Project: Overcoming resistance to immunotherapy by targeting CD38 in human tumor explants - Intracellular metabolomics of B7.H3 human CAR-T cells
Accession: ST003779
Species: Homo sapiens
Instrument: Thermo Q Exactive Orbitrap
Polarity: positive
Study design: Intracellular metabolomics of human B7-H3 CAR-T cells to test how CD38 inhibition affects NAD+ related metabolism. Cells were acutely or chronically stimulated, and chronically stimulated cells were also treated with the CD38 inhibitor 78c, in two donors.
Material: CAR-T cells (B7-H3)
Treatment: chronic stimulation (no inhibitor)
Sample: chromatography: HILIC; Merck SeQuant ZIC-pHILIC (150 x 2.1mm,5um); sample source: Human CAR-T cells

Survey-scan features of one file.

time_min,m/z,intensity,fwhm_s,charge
6.44,231.124,4.8e5,45,-
6.44,146.113,3.4e5,9,-
6.44,134.035,2.3e5,21,-
6.46,273.108,1.8e6,19,1
6.46,107.061,6.3e5,26,-
6.46,245.066,5.5e5,63,-
6.46,103.058,2.3e5,26,-
6.48,87.044,1.6e6,11,-
6.48,253.080,1.4e6,39,-
6.48,118.123,1.3e6,9,-
6.48,187.072,7.8e5,75,-
6.48,143.101,4.3e5,23,-
6.48,230.102,3.9e5,24,-
6.50,330.118,4.6e5,14,-
6.53,90.091,7.2e5,12,-
6.55,244.093,1.1e6,16,1
6.55,72.045,3.2e5,18,-
6.57,112.051,1.8e6,16,-
6.57,221.113,1.3e6,20,-
6.57,104.107,1.2e6,25,-
6.57,178.123,1.0e6,22,-
6.57,263.124,5.7e5,16,-
6.57,297.108,4.1e5,21,-
6.57,216.098,3.0e5,19,-
6.61,113.107,6.6e5,14,-
6.63,189.087,1.4e6,18,-
6.63,74.060,5.1e5,36,-
6.63,121.076,4.9e5,20,-
6.63,269.113,2.5e5,22,-
6.65,136.087,1.1e6,21,1
6.65,204.134,5.9e5,17,-
6.67,127.087,7.7e5,36,-
6.67,139.098,3.6e5,21,-
6.67,197.092,3.4e5,32,-
6.67,165.103,3.2e5,14,-
6.73,214.119,2.2e6,24,1
6.73,248.151,2.0e6,19,1
6.75,177.087,7.8e5,15,-
6.75,129.066,5.4e5,14,-
6.77,144.982,1.8e6,203,-
6.77,205.105,1.5e6,13,-
6.77,225.135,1.3e6,22,-
6.77,152.057,1.2e6,14,-
6.77,145.072,7.4e5,14,-
6.77,133.072,5.0e5,14,-
6.77,242.284,2.7e5,20,-
6.79,102.092,2.3e5,13,-
6.83,186.160,1.3e6,45,1
6.83,200.053,6.8e5,13,-
6.83,249.135,4.6e5,32,-
6.85,146.045,6.0e5,15,-
6.85,322.910,2.3e5,38,-
6.87,188.056,6.3e5,14,-
6.89,148.097,5.5e5,21,-
6.89,134.081,3.8e5,20,-
6.89,104.992,3.5e5,50,-
6.91,187.108,1.4e6,36,-
6.91,202.083,3.2e5,13,-
6.91,194.103,2.9e5,15,-
6.91,132.095,2.4e5,12,-
6.93,203.139,7.8e5,15,-
6.93,225.087,6.8e5,34,-
6.93,265.043,2.4e5,12,-
6.95,243.061,1.6e6,21,-
6.95,144.928,2.4e5,44,-
6.95,165.088,2.4e5,54,-
6.97,276.119,7.7e5,8,-
6.97,183.124,6.6e5,15,-
6.97,328.160,5.7e5,8,-
6.97,218.988,3.4e5,20,-
6.97,166.061,3.3e5,22,-
6.97,176.092,2.7e5,42,-
6.97,218.114,2.3e5,8,-
6.99,165.051,1.8e6,35,-
6.99,125.035,1.0e6,14,-
6.99,129.102,9.1e5,14,-
6.99,211.012,8.4e5,11,-
6.99,190.082,7.1e5,11,-
6.99,209.092,6.9e5,24,-
6.99,236.064,5.8e5,11,-
6.99,157.134,3.1e5,25,-
6.99,164.092,2.9e5,23,-
6.99,167.049,2.9e5,27,-
6.99,241.118,2.7e5,7,-
6.99,170.129,2.5e5,14,-
6.99,264.146,2.3e5,26,-
6.99,367.086,2.3e5,6,-
7.01,331.064,6.1e5,11,-
7.01,181.029,6.1e5,29,-
7.01,201.040,6.1e5,12,-
7.01,196.004,4.3e5,27,-
7.01,186.087,2.8e5,11,-
7.01,206.078,2.7e5,26,-
7.03,267.059,7.6e5,8,-
7.03,239.106,3.8e5,6,-
7.03,130.086,3.7e5,38,-
7.03,184.145,2.3e5,9,-
7.03,456.165,2.3e5,9,-
7.04,262.129,1.2e6,8,-
7.04,300.057,6.5e5,8,-
7.04,242.114,6.0e5,34,-
7.04,255.109,4.3e5,14,-
7.04,300.119,3.8e5,8,-
7.04,330.130,3.3e5,15,-
7.04,309.119,2.9e5,9,-
7.04,181.097,2.5e5,19,-
7.04,385.088,2.5e5,5,-
7.04,268.999,2.4e5,26,-
7.04,198.124,2.3e5,12,-
7.06,220.082,2.0e6,7,-
7.06,289.103,1.7e6,8,1
7.06,121.076,1.7e6,7,-
7.06,322.103,1.4e6,15,1
7.06,124.063,1.4e6,8,-
7.06,295.115,1.3e6,7,-
7.06,286.104,1.2e6,9,-
7.06,274.140,1.2e6,9,-
7.06,196.108,1.2e6,12,-
7.06,272.088,1.1e6,7,-
7.06,222.097,1.0e6,7,-
7.06,317.098,9.0e5,8,-
7.06,162.076,8.5e5,8,-
7.06,467.181,8.4e5,8,-
7.06,428.142,8.0e5,7,-
7.06,113.035,7.9e5,7,-
7.06,274.104,6.8e5,19,-
7.06,284.134,6.7e5,6,-
7.06,296.098,6.5e5,6,-
7.06,244.129,6.1e5,13,-
7.06,243.098,6.1e5,15,-
7.06,211.072,6.1e5,9,-
7.06,312.120,6.0e5,9,-
7.06,298.103,5.7e5,9,-
7.06,328.114,5.7e5,12,-
7.06,174.076,5.5e5,9,-
7.06,337.114,5.1e5,7,-
7.06,107.060,5.0e5,7,-
7.06,362.146,4.9e5,8,-
7.06,378.114,4.8e5,6,-
7.06,226.119,4.6e5,35,-
7.06,303.119,4.5e5,9,-
7.06,422.167,4.4e5,9,-
7.06,323.087,4.4e5,8,-
7.06,108.068,4.3e5,8,-
7.06,298.054,4.2e5,6,-
7.06,319.051,3.9e5,9,-
7.06,246.074,3.9e5,9,-
7.06,342.130,3.6e5,23,-
7.06,242.065,3.6e5,12,-
7.06,252.098,3.5e5,10,-
7.06,226.082,3.4e5,20,-
7.06,320.088,3.3e5,9,-
7.06,346.124,3.3e5,9,-
7.06,268.093,3.2e5,8,-
7.06,88.039,3.1e5,5,-
7.06,296.088,3.0e5,5,-
7.06,205.118,2.9e5,8,-
7.06,301.103,2.9e5,6,-
7.06,361.124,2.9e5,19,-
7.06,423.152,2.7e5,5,-
7.06,333.129,2.7e5,9,-
7.06,283.093,2.7e5,6,-
7.06,198.088,2.7e5,20,-
7.06,255.098,2.6e5,28,-
7.06,267.097,2.6e5,7,-
7.06,244.082,2.5e5,17,-
7.06,344.109,2.4e5,6,-
7.08,228.098,2.0e6,13,-
7.08,149.071,1.7e6,8,-
7.08,386.120,1.3e6,9,-
7.08,273.072,1.3e6,7,-
7.08,109.040,1.2e6,7,-
7.08,195.077,1.1e6,19,-
7.08,353.119,1.0e6,7,-
7.08,285.119,9.3e5,17,-
7.08,259.092,8.5e5,12,-
7.08,239.066,8.4e5,8,-
7.08,316.114,8.0e5,8,-
7.08,328.103,7.9e5,8,-
7.08,227.067,6.8e5,8,-
7.08,261.145,6.7e5,8,-
7.08,387.104,6.6e5,12,-
7.08,155.045,6.3e5,8,-
7.08,194.066,6.1e5,10,-
7.08,354.103,5.9e5,9,-
7.08,121.040,5.9e5,8,-
7.08,327.130,5.7e5,13,-
7.08,297.069,5.5e5,8,-
7.08,357.141,5.4e5,10,-
7.08,338.098,5.4e5,10,-
7.08,192.050,4.4e5,7,-
7.08,271.104,4.2e5,5,-
7.08,206.066,4.2e5,7,-
7.08,356.109,4.2e5,9,-
7.08,180.077,4.0e5,10,-
7.08,271.092,3.9e5,24,-
7.08,224.077,3.8e5,6,-
7.08,359.109,3.7e5,10,-
7.08,414.115,3.7e5,5,-
7.08,369.093,3.5e5,8,-
